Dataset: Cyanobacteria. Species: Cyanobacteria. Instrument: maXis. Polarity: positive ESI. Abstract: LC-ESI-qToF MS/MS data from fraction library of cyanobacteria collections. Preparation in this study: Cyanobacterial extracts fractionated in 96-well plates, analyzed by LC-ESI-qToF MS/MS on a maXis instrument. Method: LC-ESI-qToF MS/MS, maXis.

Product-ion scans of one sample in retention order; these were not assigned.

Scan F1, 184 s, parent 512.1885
1) 167.0764 [100%]
2) 510.1916 [69%]
3) 400.2395 [68%]
4) 401.2492 [60%]
5) 176.0726 [58%]
6) 509.2717 [58%]
7) 180.0430 [48%]
8) 158.1033 [47%]
9) 187.1108 [46%]
10) 190.0709 [44%]
11) 378.1238 [44%]
12) 386.2363 [44%]
13) 456.1006 [44%]
14) 135.0811 [44%]

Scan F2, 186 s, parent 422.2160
1) 406.2056 [100%]
2) 292.1372 [89%]
3) 420.2212 [85%]
4) 370.1854 [72%]
5) 389.2002 [56%]
6) 356.1649 [49%]
7) 388.1940 [49%]
8) 390.2050 [42%]
9) 293.1395 [42%]
10) 374.1759 [37%]
11) 407.2066 [37%]
12) 318.1528 [36%]
13) 374.2091 [32%]
14) 166.0316 [28%]

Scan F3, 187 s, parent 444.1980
1) 442.2141 [100%]
2) 270.1485 [90%]
3) 165.0527 [59%]
4) 204.1179 [48%]
5) 293.1015 [48%]
6) 386.2087 [47%]
7) 225.0931 [45%]
8) 298.1078 [45%]
9) 245.1081 [44%]
10) 163.0998 [43%]
11) 275.0790 [43%]
12) 401.6777 [43%]
13) 212.1604 [42%]
14) 275.1814 [42%]

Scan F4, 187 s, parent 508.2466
1) 506.2397 [100%]
2) 505.3257 [56%]
3) 506.3418 [46%]
4) 303.2033 [46%]
5) 293.1492 [43%]
6) 467.7138 [42%]
7) 281.1231 [41%]
8) 109.0265 [40%]
9) 297.1738 [40%]
10) 251.1242 [39%]
11) 221.0878 [39%]
12) 193.0016 [38%]
13) 260.1969 [37%]
14) 174.1026 [37%]

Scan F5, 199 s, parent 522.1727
1) 414.2567 [100%]
2) 276.1065 [98%]
3) 414.2034 [86%]
4) 388.2570 [80%]
5) 372.2573 [79%]
6) 503.1711 [78%]
7) 176.1226 [76%]
8) 507.4931 [76%]
9) 412.2427 [74%]
10) 350.9574 [71%]
11) 145.0312 [69%]
12) 316.1822 [68%]
13) 322.1871 [68%]
14) 175.1177 [66%]

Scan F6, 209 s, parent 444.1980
1) 442.2002 [100%]
2) 403.1117 [36%]
3) 205.0771 [16%]
4) 429.0831 [15%]
5) 441.2946 [15%]
6) 343.1474 [14%]
7) 424.2894 [13%]
8) 281.1429 [13%]
9) 190.0816 [12%]
10) 315.1628 [12%]
11) 428.1918 [12%]
12) 177.0506 [11%]
13) 316.0892 [11%]
14) 441.2027 [11%]

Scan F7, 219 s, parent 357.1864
1) 281.1718 [100%]
2) 207.0953 [24%]
3) 282.1775 [23%]
4) 208.1008 [12%]
5) 355.2828 [10%]
6) 259.0836 [9%]
7) 95.0611 [8%]
8) 157.0412 [8%]
9) 207.0684 [8%]
10) 211.0628 [7%]
11) 341.2069 [7%]
12) 189.1633 [7%]
13) 183.1189 [7%]
14) 195.0973 [7%]

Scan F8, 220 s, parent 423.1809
1) 402.2074 [100%]
2) 420.1862 [99%]
3) 152.0483 [89%]
4) 211.0688 [82%]
5) 141.0205 [77%]
6) 194.0748 [67%]
7) 272.1050 [67%]
8) 354.1857 [64%]
9) 404.2336 [57%]
10) 229.0880 [56%]
11) 388.1986 [56%]
12) 321.1447 [53%]
13) 254.0532 [52%]
14) 353.2547 [52%]

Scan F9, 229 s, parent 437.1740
1) 420.2152 [100%]
2) 220.0759 [58%]
3) 208.0803 [57%]
4) 301.1790 [56%]
5) 107.0611 [53%]
6) 76.9704 [52%]
7) 209.0497 [51%]
8) 416.1895 [51%]
9) 406.2004 [49%]
10) 418.1974 [48%]
11) 352.1752 [44%]
12) 405.2189 [44%]
13) 182.0658 [43%]
14) 221.1362 [43%]

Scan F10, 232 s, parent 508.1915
1) 506.2516 [100%]
2) 388.1920 [38%]
3) 397.2556 [35%]
4) 350.1305 [30%]
5) 280.0996 [29%]
6) 380.2281 [28%]
7) 223.1534 [28%]
8) 201.0556 [26%]
9) 374.1747 [26%]
10) 355.1386 [23%]
11) 406.1940 [22%]
12) 291.1975 [21%]
13) 145.0984 [20%]
14) 162.9423 [20%]

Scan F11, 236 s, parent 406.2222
1) 388.2321 [100%]
2) 370.2213 [53%]
3) 389.2364 [27%]
4) 166.0688 [26%]
5) 371.2238 [19%]
6) 356.2043 [18%]
7) 178.0697 [17%]
8) 372.2180 [16%]
9) 390.2223 [13%]
10) 152.0531 [11%]
11) 391.2242 [11%]
12) 358.1951 [10%]
13) 179.0709 [8%]
14) 153.0621 [8%]

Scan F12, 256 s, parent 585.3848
1) 315.1902 [100%]
2) 316.1932 [21%]
3) 160.0888 [9%]
4) 270.0479 [9%]
5) 339.2587 [9%]
6) 208.1381 [9%]
7) 349.1547 [9%]
8) 380.1654 [9%]
9) 485.2295 [9%]
10) 514.6828 [9%]
11) 258.3217 [8%]
12) 375.2336 [8%]
13) 105.0686 [8%]
14) 330.1232 [8%]

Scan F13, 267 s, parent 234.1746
1) 217.1955 [100%]
2) 105.0334 [98%]
3) 139.0257 [67%]
4) 104.0207 [65%]
5) 147.1169 [58%]
6) 193.1178 [58%]
7) 160.9085 [52%]
8) 221.0533 [52%]
9) 110.9783 [50%]
10) 191.1287 [50%]
11) 202.1011 [50%]
12) 136.0868 [49%]
13) 173.0930 [49%]
14) 193.9068 [49%]

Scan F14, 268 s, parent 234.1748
1) 178.1242 [100%]
2) 105.0347 [93%]
3) 217.1906 [73%]
4) 105.0707 [53%]
5) 128.8780 [50%]
6) 157.0438 [50%]
7) 216.1389 [48%]
8) 113.0912 [47%]
9) 211.0717 [46%]
10) 138.0464 [45%]
11) 195.0697 [44%]
12) 196.0244 [44%]
13) 158.1031 [41%]
14) 137.1336 [40%]

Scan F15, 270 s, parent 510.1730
1) 508.2056 [100%]
2) 358.2415 [62%]
3) 398.2252 [54%]
4) 399.2286 [38%]
5) 318.1089 [31%]
6) 128.0637 [30%]
7) 380.2126 [30%]
8) 159.0799 [28%]
9) 312.0966 [28%]
10) 217.1996 [26%]
11) 208.1471 [24%]
12) 285.1185 [24%]
13) 241.9153 [22%]
14) 275.1187 [22%]

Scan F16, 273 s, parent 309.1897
1) 121.0618 [100%]
2) 235.1302 [80%]
3) 194.1268 [54%]
4) 291.1922 [29%]
5) 149.0971 [29%]
6) 307.1860 [26%]
7) 209.1134 [25%]
8) 223.1365 [20%]
9) 292.2027 [19%]
10) 236.1352 [19%]
11) 221.1126 [18%]
12) 249.1481 [18%]
13) 120.0528 [16%]
14) 187.0912 [14%]

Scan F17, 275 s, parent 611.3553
1) 239.0953 [100%]
2) 307.1594 [74%]
3) 257.1033 [39%]
4) 325.1647 [28%]
5) 240.0984 [22%]
6) 275.1128 [16%]
7) 326.1726 [16%]
8) 609.3613 [13%]
9) 309.1631 [12%]
10) 193.0896 [12%]
11) 343.1755 [12%]
12) 53.0073 [9%]
13) 258.1136 [9%]
14) 198.1252 [9%]

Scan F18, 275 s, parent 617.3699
1) 331.1844 [100%]
2) 313.1744 [24%]
3) 159.0402 [19%]
4) 332.1911 [16%]
5) 245.1137 [14%]
6) 216.1085 [12%]
7) 302.1136 [9%]
8) 401.6967 [8%]
9) 121.0645 [8%]
10) 333.2112 [8%]
11) 173.0529 [7%]
12) 231.0922 [7%]
13) 314.1772 [7%]
14) 351.2028 [7%]

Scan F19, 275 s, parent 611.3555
1) 239.0957 [100%]
2) 257.1046 [95%]
3) 325.1661 [81%]
4) 307.1571 [80%]
5) 343.1780 [30%]
6) 326.1718 [26%]
7) 275.1153 [25%]
8) 227.0972 [20%]
9) 308.1606 [18%]
10) 258.1098 [15%]
11) 243.0894 [14%]
12) 381.2295 [13%]
13) 209.0856 [13%]
14) 240.1011 [13%]

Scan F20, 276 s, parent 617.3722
1) 331.1837 [100%]
2) 332.1891 [26%]
3) 313.1757 [13%]
4) 329.1689 [10%]
5) 245.1095 [10%]
6) 333.1871 [9%]
7) 216.1058 [8%]
8) 257.1104 [8%]
9) 246.1164 [8%]
10) 331.1365 [7%]
11) 231.0955 [6%]
12) 239.0999 [6%]
13) 258.1273 [6%]
14) 166.0563 [5%]

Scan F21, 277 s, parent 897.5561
1) 611.3809 [100%]
2) 239.0956 [93%]
3) 257.1055 [77%]
4) 307.1581 [68%]
5) 325.1690 [55%]
6) 612.3882 [45%]
7) 507.2958 [38%]
8) 439.2372 [30%]
9) 308.1621 [25%]
10) 343.1787 [20%]
11) 275.1173 [19%]
12) 240.0986 [15%]
13) 617.4014 [13%]
14) 331.1847 [13%]

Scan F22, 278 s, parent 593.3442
1) 309.2038 [100%]
2) 235.1307 [22%]
3) 310.2079 [12%]
4) 121.0618 [4%]

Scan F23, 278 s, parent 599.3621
1) 309.2032 [100%]
2) 310.2071 [73%]
3) 313.1728 [41%]
4) 235.1293 [34%]
5) 311.2091 [20%]
6) 236.1322 [14%]
7) 314.1774 [6%]
8) 291.1906 [6%]
9) 194.1287 [5%]
10) 223.1287 [4%]
11) 237.1366 [4%]
12) 250.1471 [3%]
13) 597.3621 [3%]
14) 292.2008 [3%]

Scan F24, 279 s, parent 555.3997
1) 291.1920 [100%]
2) 251.1996 [34%]
3) 269.2140 [20%]
4) 233.1929 [14%]
5) 521.4216 [13%]
6) 145.1028 [11%]
7) 287.2023 [11%]
8) 151.1062 [10%]
9) 303.1252 [10%]
10) 154.9904 [10%]
11) 294.1962 [10%]
12) 453.1996 [10%]
13) 263.3203 [10%]
14) 227.0291 [10%]

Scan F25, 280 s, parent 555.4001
1) 291.1928 [100%]
2) 251.2018 [65%]
3) 269.2105 [27%]
4) 451.1995 [18%]
5) 149.1321 [17%]
6) 201.1504 [17%]
7) 109.0991 [16%]
8) 292.1949 [16%]
9) 217.1994 [13%]
10) 272.2079 [13%]
11) 552.2372 [12%]
12) 136.0774 [11%]
13) 165.1625 [11%]
14) 218.1479 [11%]

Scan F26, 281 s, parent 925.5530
1) 639.3809 [100%]
2) 922.0109 [46%]
3) 640.3815 [35%]
4) 331.1856 [30%]
5) 353.1696 [28%]
6) 313.1745 [24%]
7) 307.1580 [19%]
8) 923.0119 [15%]
9) 325.1664 [11%]
10) 332.1904 [11%]
11) 611.3765 [10%]
12) 641.3804 [9%]
13) 462.2286 [9%]
14) 354.1672 [8%]

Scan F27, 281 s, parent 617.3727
1) 331.1855 [100%]
2) 332.1888 [32%]
3) 257.1134 [19%]
4) 216.1107 [8%]
5) 245.1129 [8%]
6) 313.1749 [7%]
7) 159.0386 [6%]
8) 309.2053 [4%]
9) 103.9860 [4%]
10) 215.1036 [3%]

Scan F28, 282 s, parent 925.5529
1) 639.3811 [100%]
2) 353.1669 [35%]
3) 640.3854 [32%]
4) 331.1852 [32%]
5) 922.0057 [28%]
6) 313.1735 [23%]
7) 641.3858 [16%]
8) 233.1108 [12%]
9) 923.0142 [12%]
10) 307.1546 [11%]
11) 611.3834 [9%]
12) 245.1143 [9%]
13) 257.1134 [9%]
14) 231.0951 [8%]

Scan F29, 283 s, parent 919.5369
1) 633.3680 [100%]
2) 639.3786 [83%]
3) 634.3671 [59%]
4) 331.1845 [37%]
5) 529.2645 [26%]
6) 313.1756 [23%]
7) 635.3614 [23%]
8) 615.3621 [21%]
9) 353.1583 [20%]
10) 279.0893 [20%]
11) 461.2226 [19%]
12) 347.1555 [18%]
13) 433.1868 [18%]
14) 790.0201 [18%]

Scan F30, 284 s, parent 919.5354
1) 633.3654 [100%]
2) 639.3860 [61%]
3) 313.1736 [42%]
4) 347.1540 [40%]
5) 433.1904 [39%]
6) 530.2789 [27%]
7) 634.3712 [26%]
8) 461.2177 [25%]
9) 325.1299 [22%]
10) 343.1390 [21%]
11) 331.1832 [21%]
12) 635.3750 [19%]
13) 677.9767 [17%]
14) 529.2800 [16%]

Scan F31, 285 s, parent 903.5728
1) 331.1853 [100%]
2) 617.4006 [67%]
3) 313.1758 [27%]
4) 618.4023 [23%]
5) 332.1870 [22%]
6) 257.1118 [17%]
7) 245.1133 [10%]
8) 217.0813 [7%]
9) 188.0769 [6%]
10) 333.1919 [6%]
11) 308.1593 [6%]
12) 258.1175 [6%]
13) 619.4002 [5%]
14) 187.0688 [5%]

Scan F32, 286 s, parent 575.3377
1) 291.1935 [100%]
2) 309.2045 [27%]
3) 289.1529 [25%]
4) 292.1970 [14%]
5) 310.2094 [8%]
6) 235.1288 [8%]
7) 149.0943 [5%]
8) 293.2008 [5%]
9) 290.1568 [4%]

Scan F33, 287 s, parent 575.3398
1) 291.1919 [100%]
2) 289.1530 [20%]
3) 309.2034 [18%]
4) 292.1970 [11%]
5) 235.1281 [5%]
6) 233.0909 [5%]

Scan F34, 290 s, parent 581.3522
1) 292.1961 [100%]
2) 291.1922 [93%]
3) 293.2041 [31%]
4) 309.2015 [29%]
5) 313.1729 [27%]
6) 310.2058 [20%]
7) 314.1724 [9%]
8) 229.0723 [8%]
9) 295.1513 [7%]
10) 311.2134 [7%]
11) 208.1001 [6%]
12) 325.1783 [6%]
13) 207.1011 [6%]
14) 307.1557 [6%]

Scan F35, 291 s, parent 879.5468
1) 307.1584 [100%]
2) 593.3696 [92%]
3) 325.1681 [79%]
4) 313.1716 [71%]
5) 479.2705 [44%]
6) 343.1788 [34%]
7) 594.3732 [28%]
8) 575.3607 [27%]
9) 463.2864 [25%]
10) 367.1939 [25%]
11) 308.1621 [20%]
12) 599.3848 [20%]
13) 480.2713 [19%]
14) 291.1783 [18%]

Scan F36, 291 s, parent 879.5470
1) 307.1574 [100%]
2) 593.3743 [94%]
3) 325.1701 [57%]
4) 313.1752 [49%]
5) 343.1758 [40%]
6) 594.3750 [35%]
7) 479.2654 [31%]
8) 576.3607 [22%]
9) 575.3580 [15%]
10) 599.3894 [14%]
11) 348.1832 [13%]
12) 309.1905 [13%]
13) 599.4312 [12%]
14) 367.1922 [12%]

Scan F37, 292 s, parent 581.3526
1) 291.1933 [100%]
2) 292.1956 [80%]
3) 293.2031 [29%]
4) 309.2049 [20%]
5) 313.1741 [15%]
6) 207.0949 [13%]
7) 294.2065 [9%]
8) 310.2117 [9%]
9) 311.1533 [9%]
10) 311.2012 [8%]
11) 302.8616 [8%]
12) 198.0637 [8%]
13) 442.2224 [7%]
14) 561.3684 [7%]

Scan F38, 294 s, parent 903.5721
1) 331.1856 [100%]
2) 617.4019 [74%]
3) 313.1750 [37%]
4) 229.0818 [32%]
5) 217.0815 [32%]
6) 621.3703 [24%]
7) 618.4014 [23%]
8) 332.1862 [22%]
9) 501.2508 [14%]
10) 314.1836 [11%]
11) 325.1650 [11%]
12) 211.0621 [10%]
13) 519.2507 [9%]
14) 612.3784 [9%]

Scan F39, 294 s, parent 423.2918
1) 405.3012 [100%]
2) 387.2935 [63%]
3) 407.3166 [39%]
4) 406.3027 [35%]
5) 369.2803 [29%]
6) 235.2057 [26%]
7) 370.2840 [26%]
8) 155.1105 [25%]
9) 275.1976 [25%]
10) 389.3051 [24%]
11) 217.2018 [19%]
12) 276.2022 [18%]
13) 236.2088 [17%]
14) 251.1968 [17%]

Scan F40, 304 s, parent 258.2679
1) 189.1643 [100%]
2) 256.2678 [95%]
3) 111.1166 [70%]
4) 217.9597 [66%]
5) 238.0867 [62%]
6) 239.2908 [62%]
7) 163.1479 [58%]
8) 119.0853 [56%]
9) 127.0767 [56%]
10) 169.1334 [55%]
11) 173.0299 [55%]
12) 200.0097 [52%]
13) 228.1489 [52%]
14) 207.1716 [51%]

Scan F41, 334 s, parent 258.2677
1) 134.9072 [100%]
2) 187.1673 [98%]
3) 154.1413 [92%]
4) 107.9689 [86%]
5) 238.2247 [86%]
6) 216.1443 [85%]
7) 115.0808 [83%]
8) 119.9567 [83%]
9) 171.1836 [83%]
10) 165.9202 [81%]
11) 113.1269 [80%]
12) 189.1657 [80%]
13) 236.9593 [78%]
14) 205.9613 [75%]

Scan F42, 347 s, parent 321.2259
1) 301.2209 [100%]
2) 319.2263 [84%]
3) 305.2476 [75%]
4) 319.1346 [72%]
5) 303.2275 [68%]
6) 188.1301 [53%]
7) 312.1945 [52%]
8) 58.9163 [51%]
9) 319.1815 [47%]
10) 163.1199 [45%]
11) 205.1683 [43%]
12) 207.1004 [42%]
13) 185.1012 [41%]
14) 189.0868 [41%]

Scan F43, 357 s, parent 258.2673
1) 256.2994 [100%]
2) 256.2613 [27%]
3) 154.0180 [22%]
4) 136.0449 [21%]
5) 232.1617 [21%]
6) 97.0989 [19%]
7) 196.2193 [19%]
8) 105.0702 [19%]
9) 150.9532 [17%]
10) 167.9142 [17%]
11) 191.0927 [17%]
12) 241.1107 [17%]
13) 156.8866 [17%]
14) 240.1906 [17%]

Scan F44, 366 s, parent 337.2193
1) 319.2253 [100%]
2) 149.0933 [99%]
3) 263.1578 [72%]
4) 258.2801 [66%]
5) 194.1257 [63%]
6) 121.0606 [59%]
7) 249.1437 [46%]
8) 335.1309 [41%]
9) 253.9227 [35%]
10) 321.2690 [34%]
11) 190.0869 [32%]
12) 163.1503 [30%]
13) 151.0338 [29%]
14) 295.1489 [29%]

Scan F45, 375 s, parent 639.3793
1) 388.2367 [100%]
2) 500.0899 [97%]
3) 71.9102 [90%]
4) 375.2064 [88%]
5) 286.0596 [86%]
6) 469.2551 [83%]
7) 234.1431 [81%]
8) 295.0942 [81%]
9) 129.0383 [79%]
10) 408.7282 [79%]
11) 483.1839 [78%]
12) 545.2731 [78%]
13) 563.1100 [78%]
14) 578.1863 [78%]

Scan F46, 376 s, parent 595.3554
1) 314.6892 [100%]
2) 261.0930 [84%]
3) 272.1190 [83%]
4) 210.1183 [78%]
5) 345.0645 [78%]
6) 552.3231 [78%]
7) 215.0982 [77%]
8) 386.3137 [75%]
9) 135.0045 [73%]
10) 427.0156 [73%]
11) 280.1024 [70%]
12) 296.0970 [70%]
13) 140.0836 [69%]
14) 455.3221 [67%]

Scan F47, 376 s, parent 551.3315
1) 465.2459 [100%]
2) 262.0844 [65%]
3) 241.1941 [50%]
4) 342.2420 [50%]
5) 158.9575 [49%]
6) 355.2692 [48%]
7) 403.1743 [47%]
8) 183.0919 [45%]
9) 334.1458 [45%]
10) 142.0503 [44%]
11) 205.0741 [44%]
12) 420.8890 [43%]
13) 379.0369 [42%]
14) 459.9204 [41%]

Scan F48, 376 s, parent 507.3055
1) 255.0882 [100%]
2) 421.2176 [100%]
3) 297.1116 [98%]
4) 397.2655 [91%]
5) 173.1265 [84%]
6) 433.2486 [84%]
7) 155.1067 [79%]
8) 495.4276 [79%]
9) 177.0746 [77%]
10) 256.0650 [77%]
11) 243.1237 [75%]
12) 155.0720 [74%]
13) 337.2308 [74%]
14) 185.0903 [72%]

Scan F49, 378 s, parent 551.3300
1) 548.4473 [100%]
2) 272.2075 [89%]
3) 549.0954 [85%]
4) 287.1614 [83%]
5) 378.0493 [80%]
6) 178.0824 [77%]
7) 345.0126 [77%]
8) 518.7452 [77%]
9) 530.3096 [77%]
10) 155.0744 [72%]
11) 366.2430 [72%]
12) 160.0308 [71%]
13) 161.1329 [71%]
14) 333.1422 [71%]

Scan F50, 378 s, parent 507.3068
1) 200.1108 [100%]
2) 421.2159 [68%]
3) 183.1075 [58%]
4) 335.1804 [57%]
5) 381.1956 [55%]
6) 185.0252 [48%]
7) 210.1326 [47%]
8) 211.0598 [47%]
9) 327.0311 [47%]
10) 194.0589 [45%]
11) 276.1987 [44%]
12) 449.1888 [44%]
13) 436.1449 [43%]
14) 446.1567 [43%]

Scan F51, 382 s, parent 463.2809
1) 134.9951 [100%]
2) 400.2240 [100%]
3) 133.0848 [98%]
4) 363.1071 [97%]
5) 389.2146 [95%]
6) 244.9703 [90%]
7) 310.2523 [88%]
8) 129.0721 [86%]
9) 316.1877 [86%]
10) 128.9546 [84%]
11) 215.0746 [83%]
12) 272.9006 [81%]
13) 407.2484 [81%]
14) 415.1914 [81%]

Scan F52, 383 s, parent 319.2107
1) 248.2456 [100%]
2) 272.1479 [91%]
3) 241.0730 [88%]
4) 110.1094 [84%]
5) 239.1578 [84%]
6) 279.9087 [80%]
7) 304.2376 [80%]
8) 201.1169 [77%]
9) 281.2355 [77%]
10) 175.1513 [75%]
11) 276.9164 [75%]
12) 134.9279 [73%]
13) 289.2062 [71%]
14) 303.2247 [71%]

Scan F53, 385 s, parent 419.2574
1) 335.1944 [100%]
2) 293.1311 [71%]
3) 179.1248 [48%]
4) 183.0700 [40%]
5) 142.0714 [39%]
6) 293.1720 [39%]
7) 416.3517 [39%]
8) 155.0667 [38%]
9) 234.1214 [38%]
10) 155.1262 [36%]
11) 172.1300 [36%]
12) 413.7161 [36%]
13) 252.9908 [35%]
14) 368.9212 [35%]

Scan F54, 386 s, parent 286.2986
1) 284.2944 [100%]
2) 284.3270 [67%]
3) 203.1542 [36%]
4) 249.1777 [34%]
5) 225.2273 [30%]
6) 239.1146 [30%]
7) 151.1411 [29%]
8) 124.1208 [29%]
9) 203.0464 [29%]
10) 268.3000 [28%]
11) 255.9402 [27%]
12) 283.1545 [27%]
13) 269.3020 [27%]
14) 125.0962 [25%]

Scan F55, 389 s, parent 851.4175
1) 837.4282 [100%]
2) 284.1572 [78%]
3) 408.2612 [78%]
4) 597.2589 [74%]
5) 849.4056 [68%]
6) 669.6493 [66%]
7) 834.4136 [66%]
8) 205.1052 [65%]
9) 331.0636 [65%]
10) 145.0956 [63%]
11) 755.7789 [63%]
12) 244.1361 [62%]
13) 331.8499 [62%]
14) 158.1078 [61%]

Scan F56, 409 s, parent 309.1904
1) 107.9625 [100%]
2) 307.1569 [100%]
3) 234.1518 [98%]
4) 275.0945 [98%]
5) 219.1154 [94%]
6) 230.9618 [91%]
7) 267.9060 [87%]
8) 113.1014 [85%]
9) 251.0570 [83%]
10) 252.9084 [83%]
11) 201.0774 [79%]
12) 275.2034 [79%]
13) 271.0982 [77%]
14) 307.0804 [77%]

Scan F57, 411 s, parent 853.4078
1) 398.2237 [100%]
2) 849.4563 [99%]
3) 412.2444 [89%]
4) 362.9094 [85%]
5) 226.9491 [84%]
6) 850.4646 [84%]
7) 738.1429 [76%]
8) 135.0110 [74%]
9) 445.2271 [64%]
10) 746.7440 [64%]
11) 851.4210 [64%]
12) 446.2165 [62%]
13) 464.1970 [62%]
14) 815.4552 [62%]

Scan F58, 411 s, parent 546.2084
1) 398.2244 [100%]
2) 318.1147 [98%]
3) 529.2158 [84%]
4) 464.1878 [77%]
5) 287.1706 [67%]
6) 128.9521 [66%]
7) 544.2777 [63%]
8) 474.9451 [60%]
9) 543.2938 [59%]
10) 368.0346 [54%]
11) 481.2859 [54%]
12) 471.0105 [53%]
13) 187.0935 [49%]
14) 304.1645 [49%]

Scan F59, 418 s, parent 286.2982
1) 284.3312 [100%]
2) 220.9333 [16%]
3) 228.1486 [13%]
4) 223.0695 [13%]
5) 204.0435 [12%]
6) 268.3031 [11%]
7) 111.1164 [10%]
8) 156.1121 [10%]
9) 236.1421 [10%]
10) 84.9680 [10%]
11) 270.8038 [10%]
12) 255.9502 [10%]
13) 275.0388 [10%]
14) 116.9911 [9%]

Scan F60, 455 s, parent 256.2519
1) 207.1750 [100%]
2) 116.1209 [58%]
3) 148.1347 [49%]
4) 95.0882 [45%]
5) 116.0737 [45%]
6) 173.1136 [44%]
7) 199.1014 [44%]
8) 125.1032 [43%]
9) 221.1535 [42%]
10) 229.2022 [40%]
11) 208.1754 [36%]
12) 213.1237 [36%]
13) 141.0841 [35%]
14) 173.1791 [35%]
